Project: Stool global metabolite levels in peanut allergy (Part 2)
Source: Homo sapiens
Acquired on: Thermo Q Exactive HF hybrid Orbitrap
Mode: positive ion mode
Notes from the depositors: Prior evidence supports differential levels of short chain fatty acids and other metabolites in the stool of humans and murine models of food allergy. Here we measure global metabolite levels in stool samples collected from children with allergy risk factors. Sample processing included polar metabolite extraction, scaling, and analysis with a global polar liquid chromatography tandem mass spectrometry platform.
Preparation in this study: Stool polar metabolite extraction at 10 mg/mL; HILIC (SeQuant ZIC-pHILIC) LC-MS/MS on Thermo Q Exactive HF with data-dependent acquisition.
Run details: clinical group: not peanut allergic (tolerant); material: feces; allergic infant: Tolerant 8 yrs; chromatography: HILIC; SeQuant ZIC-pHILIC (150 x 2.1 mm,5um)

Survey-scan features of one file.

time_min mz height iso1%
13.35 304.1617 1.1e6 5
13.37 144.1021 6.6e6 -
13.44 161.1286 5.4e6 -
13.79 227.0664 1.0e6 4
13.83 246.1814 5.5e6 4
13.83 159.1494 3.6e6 5
13.85 177.0507 5.5e6 2
13.85 134.0450 1.6e6 2
13.85 199.0328 1.3e6 1
14.07 247.1655 1.1e6 4
14.11 132.1385 1.0e6 3
14.13 103.1235 1.1e6 2
14.18 234.0774 9.3e5 -
14.55 212.1394 2.7e7 11
14.55 195.1131 1.9e6 3
14.61 226.1551 5.5e6 -
15.04 145.1337 9.6e6 6
15.21 76.0765 1.4e6 2
15.30 234.0774 1.1e6 -
15.48 252.1707 1.3e6 -
15.54 92.0712 1.7e6 1
15.71 114.0917 2.8e6 2
15.73 104.1075 3.8e7 6
15.73 131.1181 1.5e7 4
15.83 74.0972 6.0e6 -
15.96 103.1235 1.4e6 -
15.96 136.0971 9.8e5 2
15.98 90.0920 1.2e6 -
16.17 175.1443 3.4e6 3
16.26 122.0717 9.8e5 -
16.32 227.1391 1.4e6 3
16.37 122.0717 1.1e6 2
16.43 265.1119 9.7e6 -
16.43 203.1505 3.8e6 -
16.43 183.1131 9.2e5 4
16.54 238.1552 1.6e6 4
16.54 223.1443 1.1e6 4
16.56 122.0815 2.9e6 1
16.71 205.1549 1.1e7 7
16.84 147.1130 1.0e6 3
17.03 215.6549 1.9e6 -
17.12 213.1234 6.9e6 7
17.12 128.9538 2.1e6 -
17.12 164.1283 1.4e6 4
17.29 189.1598 9.4e6 7
17.34 239.1390 3.4e6 4
17.43 243.1340 4.5e6 4
17.51 204.1344 5.7e6 -
17.58 133.0973 4.6e7 6
17.58 116.0710 1.4e7 4
17.58 115.0870 3.6e6 1
17.58 155.0792 2.1e6 -
17.60 185.1398 4.0e6 -
17.60 177.0872 1.2e6 -
17.68 191.1392 2.0e6 3
18.00 246.1813 4.1e6 4
18.11 273.1445 3.0e6 4
18.24 161.1286 1.6e6 3
18.41 120.1022 5.7e6 3
18.41 252.1344 1.6e6 4
18.45 103.1235 1.7e6 2
18.63 102.0919 1.2e6 -
18.65 303.1551 1.4e7 11
18.71 178.1076 9.5e5 3
18.73 128.9537 2.0e6 -
18.73 139.0180 1.7e6 2
18.73 164.0671 9.6e5 2
18.78 162.1126 2.2e6 3
18.88 72.0815 3.6e6 4
18.90 112.0873 3.3e6 -
19.01 86.0971 4.1e6 -
19.05 255.0975 3.3e6 -
19.18 212.0951 1.2e7 -
19.22 293.2181 1.5e6 -
19.27 147.1129 2.0e8 7
19.29 191.1027 6.0e6 3
19.29 148.1102 1.2e6 8
19.29 129.1026 9.9e5 5
19.31 130.0864 3.2e7 5
19.31 147.0808 9.3e5 -
19.33 169.0949 7.6e6 -
19.35 155.1271 2.3e6 -
19.35 139.0180 1.0e6 -
19.37 84.0815 1.1e7 -
19.43 132.1134 1.2e6 -
19.51 191.0769 1.0e6 -
19.55 99.0922 1.1e6 2
19.57 102.0919 1.9e6 2
19.61 146.1178 2.4e7 -
19.68 128.0709 1.4e6 2
19.76 147.1194 9.7e5 2
19.89 162.1126 3.6e6 3
20.13 144.9824 9.2e5 -
20.32 175.1192 2.8e7 6
20.32 100.1126 3.9e6 -
20.40 185.1274 1.5e7 -
20.56 164.0671 9.2e5 -
21.03 123.0407 1.1e6 -
23.74 188.1759 3.6e6 -
23.74 199.1191 1.2e6 -
